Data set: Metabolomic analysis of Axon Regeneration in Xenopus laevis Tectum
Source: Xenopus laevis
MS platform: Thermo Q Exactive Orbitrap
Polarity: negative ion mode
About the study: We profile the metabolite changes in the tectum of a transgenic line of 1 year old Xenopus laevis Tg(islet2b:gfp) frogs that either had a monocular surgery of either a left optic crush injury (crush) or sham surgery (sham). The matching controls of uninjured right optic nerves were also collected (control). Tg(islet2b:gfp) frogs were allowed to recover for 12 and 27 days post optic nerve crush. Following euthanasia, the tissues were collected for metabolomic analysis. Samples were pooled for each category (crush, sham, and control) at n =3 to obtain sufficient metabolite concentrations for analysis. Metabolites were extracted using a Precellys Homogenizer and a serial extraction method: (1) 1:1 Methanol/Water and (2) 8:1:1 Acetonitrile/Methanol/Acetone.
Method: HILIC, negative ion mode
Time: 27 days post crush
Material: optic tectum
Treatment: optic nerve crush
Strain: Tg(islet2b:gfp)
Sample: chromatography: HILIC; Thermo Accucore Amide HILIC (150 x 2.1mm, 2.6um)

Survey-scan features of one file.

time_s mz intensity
178 391.1893 3.9e3
178 287.0781 3.7e3
178 250.1117 3.7e3
178 275.8242 2.7e3
178 171.8703 2.6e3
178 167.9310 2.3e3
178 245.7927 2.0e3
178 226.8238 2.0e3
178 87.7174 2.0e3
178 231.0708 1.8e3
178 143.8641 1.7e3
179 208.9874 2.6e3
179 188.8969 2.2e3
180 216.8767 2.4e3
180 215.1380 2.1e3
182 137.0082 2.6e4
182 179.9021 7.5e3
182 206.0124 6.2e3
182 197.8016 6.1e3
182 118.0135 5.8e3
182 298.9432 4.3e3
182 238.9316 3.8e3
182 157.8622 3.8e3
182 400.9095 2.8e3
182 265.8511 2.8e3
182 256.8220 2.8e3
182 159.8444 2.7e3
182 236.0806 2.6e3
182 218.1031 2.5e3
182 208.8264 2.2e3
182 164.8991 2.1e3
182 257.0467 1.7e3
182 131.0342 1.4e3
182 247.7897 1.4e3
182 210.0710 1.3e3
182 190.0035 1.3e3
182 254.0803 1.3e3
182 326.8300 1.3e3
182 993.5898 1.2e3
183 352.0728 9.5e3
183 87.7187 2.1e3
184 298.0967 6.8e3
184 157.8703 5.1e3
184 307.9608 4.4e3
184 789.4545 2.3e3
184 318.0874 2.0e3
184 126.9040 1.9e3
184 243.7956 1.5e3
185 148.0065 3.6e4
185 248.9605 3.1e4
185 180.8990 2.7e4
185 198.8079 2.6e4
185 170.8701 2.3e4
185 186.0014 2.1e4
185 196.8109 2.1e4
185 158.8459 2.0e4
185 129.9747 2.0e4
185 214.1346 1.9e4
185 209.8334 1.9e4
185 135.9700 1.8e4
185 138.8592 1.8e4
185 189.9310 1.7e4
185 200.1188 1.6e4
185 259.8164 1.5e4
185 172.8672 1.4e4
185 316.9482 1.3e4
185 196.9465 1.2e4
185 102.9556 1.2e4
185 264.9346 1.1e4
185 194.9881 9.6e3
185 166.8324 9.5e3
185 178.8148 8.8e3
185 203.7987 8.6e3
185 325.1845 8.4e3
185 300.0969 8.2e3
185 332.9222 7.9e3
185 219.8551 7.6e3
185 142.8957 7.4e3
185 386.0749 7.2e3
185 221.8522 6.9e3
185 384.9358 6.8e3
185 311.1689 6.7e3
185 221.8002 6.6e3
185 383.1575 6.4e3
185 176.8167 5.9e3
185 146.9650 5.7e3
185 170.9435 5.6e3
185 197.8123 5.2e3
185 130.9556 5.0e3
185 119.9459 5.0e3
185 270.0654 5.0e3
185 232.1091 4.8e3
185 162.9021 4.8e3
185 204.9437 4.7e3
185 125.8992 4.7e3
185 258.9160 4.7e3
185 118.9297 4.6e3
185 126.8799 4.5e3
185 225.7956 4.5e3
185 117.0182 4.5e3
185 249.0993 4.3e3
185 260.1406 4.0e3
185 321.1030 4.0e3
185 104.9527 4.0e3
185 339.2002 4.0e3
185 263.1151 3.7e3
185 125.8981 3.6e3
185 145.9488 3.6e3
185 284.0810 3.6e3
185 236.0959 3.5e3
185 262.9762 3.5e3
185 253.8268 3.4e3
185 161.8491 3.4e3
185 246.1248 3.3e3
185 130.9567 3.2e3
185 110.9989 3.2e3
185 177.8441 3.1e3
185 144.8937 2.9e3
185 182.0219 2.9e3
185 265.1481 2.9e3
185 280.9086 2.8e3
185 140.9118 2.7e3
185 187.1064 2.5e3
185 217.8653 2.5e3
185 89.0232 2.4e3
185 159.8592 2.3e3
185 252.1088 2.3e3
185 202.8020 2.2e3
185 789.4688 2.2e3
185 238.8582 2.1e3
185 107.9846 2.0e3
185 98.9056 1.9e3
185 157.9667 1.9e3
185 127.0002 1.6e3
185 112.9966 1.6e3
186 288.0880 2.4e3
188 107.9927 2.4e4
188 91.0040 1.2e4
188 197.0312 6.4e3
188 88.0028 4.3e3
188 80.9730 4.2e3
188 90.9792 2.8e3
188 91.8757 1.3e3
189 128.9586 3.4e4
189 187.8604 3.2e4
189 193.8150 2.9e4
189 421.2270 2.9e4
189 248.9605 2.3e4
189 137.0082 2.3e4
189 68.9944 1.9e4
189 219.0966 1.4e4
189 231.9315 1.2e4
189 316.9481 1.2e4
189 135.0302 1.0e4
189 189.9310 1.0e4
189 158.8459 9.3e3
189 123.9010 9.2e3
189 173.0844 8.9e3
189 146.9377 8.7e3
189 196.9465 8.0e3
189 214.0214 7.7e3
189 259.8164 7.4e3
189 234.9874 7.0e3
189 172.0831 5.2e3
189 187.0022 4.6e3
189 228.9939 4.2e3
189 221.8002 3.9e3
189 118.9297 3.9e3
189 249.9421 3.5e3
189 197.9627 3.4e3
189 265.0193 3.1e3
189 345.1835 2.3e3
189 75.0075 2.0e3
189 362.9700 1.9e3
189 90.9958 1.5e3
196 151.0252 3.2e4
196 162.8382 2.7e4
196 190.9279 2.0e4
196 421.2270 1.8e4
196 137.0082 1.6e4
196 248.9605 1.5e4
196 231.9315 8.9e3
196 129.9747 6.6e3
198 82.9706 3.5e4
203 128.9585 2.5e4
203 107.9926 1.1e4
203 129.9747 1.1e4
203 234.9874 5.2e3
203 325.1846 4.4e3
203 804.5770 4.0e3
203 150.9407 3.2e3
203 298.9433 2.2e3
203 104.9527 1.9e3
203 134.0462 1.9e3
203 87.7189 1.7e3
203 135.0748 1.7e3
203 195.0505 1.4e3
204 84.9499 2.1e4
204 186.1030 1.3e4
204 93.0067 1.1e4
204 105.0182 6.2e3
204 126.9348 3.6e3
205 151.0252 3.6e4
205 421.2270 2.2e4
205 248.9605 2.2e4
205 128.9585 2.1e4
205 214.0215 3.2e3
205 776.5459 2.3e3
205 91.8759 1.5e3
205 173.0934 1.3e3
206 189.8575 4.5e3
206 197.0311 2.2e3
208 224.9825 1.8e3
209 180.9724 3.2e4
209 138.8591 1.1e4
209 311.1690 3.0e3
209 87.7171 2.0e3
209 185.0216 1.4e3
210 84.9499 2.4e4
210 105.0181 6.1e3
210 87.7176 1.6e3
211 148.0065 2.2e4
211 186.1031 1.3e4
211 214.1346 1.3e4
211 129.9748 9.2e3
211 135.9700 8.4e3
211 182.8961 5.9e3
211 352.0728 4.0e3
211 336.0781 3.6e3
211 245.9474 3.6e3
211 119.9459 2.9e3
211 150.0023 1.9e3
211 152.9246 1.7e3
211 87.7136 1.5e3
211 148.9516 1.5e3
211 119.9928 1.3e3
212 180.8990 1.9e4
212 189.8575 1.5e4
212 231.9315 1.4e4
212 200.1189 1.2e4
212 186.0014 1.1e4
212 173.0844 7.2e3
212 157.8717 4.2e3
212 391.1892 3.5e3
212 156.0559 3.5e3
212 125.8992 3.4e3
212 267.9530 3.3e3
212 249.9422 3.3e3
212 157.8703 3.1e3
212 128.9319 2.8e3
212 789.4399 2.3e3
212 382.1637 2.2e3
212 159.8686 2.1e3
212 84.9894 1.4e3
214 187.8604 2.8e4
214 193.8150 1.7e4
214 328.1282 4.7e3
214 136.9088 4.4e3
214 182.0219 4.2e3
214 178.8148 4.2e3
214 246.1248 3.0e3
214 182.9880 2.1e3
214 265.1482 1.9e3
214 249.0993 1.9e3
214 197.9628 1.8e3
214 232.9317 1.7e3
214 149.0099 1.6e3
214 230.0072 1.5e3
214 194.9237 1.3e3
216 84.9499 3.0e4
216 102.9556 5.6e3
216 167.9310 2.1e3
216 345.1836 1.5e3
216 90.9932 1.3e3
217 789.4733 2.0e3
218 187.8604 3.2e4
218 186.0014 8.7e3
218 228.9939 3.6e3
220 225.7955 3.6e3
220 178.9036 1.8e3
220 287.0783 1.7e3
221 169.8329 2.0e3
223 255.8222 3.2e4
223 193.8150 2.8e4
223 68.9944 1.4e4
223 259.8164 9.8e3
223 203.7986 5.5e3
223 298.0966 4.9e3
223 386.0749 4.2e3
223 114.0163 4.0e3
223 87.7171 2.5e3
223 225.8971 2.1e3
223 87.7195 2.1e3
223 265.8512 1.8e3
223 362.9700 1.6e3
223 144.8936 1.6e3
223 201.1222 1.5e3
223 145.9488 1.5e3
223 224.8267 1.4e3
225 236.0959 3.4e3
225 206.0124 2.7e3
225 167.8359 2.3e3
225 263.1151 1.8e3
226 102.9556 4.2e3
226 112.9823 4.1e3
226 177.8648 2.2e3
228 136.8609 3.6e4
228 248.9605 3.2e4
228 180.8990 2.7e4
228 158.8459 2.6e4
228 257.8193 2.5e4
228 189.9310 2.4e4
228 205.8392 2.3e4
228 421.2270 2.3e4
228 107.9927 2.3e4
228 207.8363 2.2e4
228 316.9480 1.8e4
228 105.0181 1.6e4
228 137.0082 1.4e4
228 209.0677 1.4e4
228 219.0966 1.1e4
228 129.9748 1.1e4
228 135.9700 1.1e4
228 186.0014 1.0e4
228 264.9346 8.8e3
228 209.8334 8.7e3
228 191.8546 8.7e3
228 126.8800 6.9e3
228 332.9222 6.8e3
228 155.9697 5.9e3
228 223.7984 5.9e3
228 142.8957 5.7e3
228 118.0135 5.0e3
228 178.8148 4.8e3
228 325.1845 4.7e3
228 88.0028 4.6e3
228 104.9527 4.6e3
228 176.8167 4.5e3
228 170.9435 4.3e3
228 146.9650 4.3e3
228 219.8551 4.0e3
228 452.9232 3.9e3
228 524.2787 3.9e3
228 232.1091 3.8e3
228 221.8522 3.8e3
228 174.8642 3.5e3
228 207.9182 3.3e3
228 192.9283 3.3e3
228 284.0810 3.1e3
228 214.8796 3.0e3
228 339.2002 2.5e3
228 203.9467 2.3e3
228 188.8969 2.2e3
228 500.2787 2.1e3
228 140.9118 2.1e3
228 177.8441 2.0e3
228 188.8608 2.0e3
228 257.0466 1.8e3
228 94.9238 1.7e3
228 152.9246 1.7e3
228 224.0772 1.7e3
228 87.7188 1.6e3
228 210.8235 1.6e3
228 110.8979 1.5e3
228 190.8579 1.4e3
228 241.7578 1.4e3
228 98.9056 1.3e3
228 206.7889 1.2e3
229 305.9634 5.1e3
231 157.8717 6.4e3
231 182.0219 3.7e3
231 277.1308 2.1e3
231 157.8622 2.0e3
231 184.8859 1.7e3
231 566.3468 1.6e3
231 164.8992 1.6e3
231 218.8170 1.5e3
231 239.7603 1.4e3
232 144.9909 9.6e3
232 200.8050 5.9e3
232 204.9437 5.7e3
232 105.0181 5.0e3
232 258.9160 4.3e3
232 270.0654 3.6e3
232 118.9297 3.5e3
232 159.8779 2.4e3
232 191.9312 1.7e3
232 203.8439 1.6e3
232 87.7225 1.6e3
232 209.0613 1.5e3
232 194.9148 1.4e3
232 227.7934 1.3e3
232 336.8590 1.2e3
233 93.0067 1.2e4
233 130.9556 2.5e3
233 247.8902 1.4e3
234 127.0002 2.3e3
235 158.8459 3.2e4
235 170.8702 3.0e4
235 128.9585 3.0e4
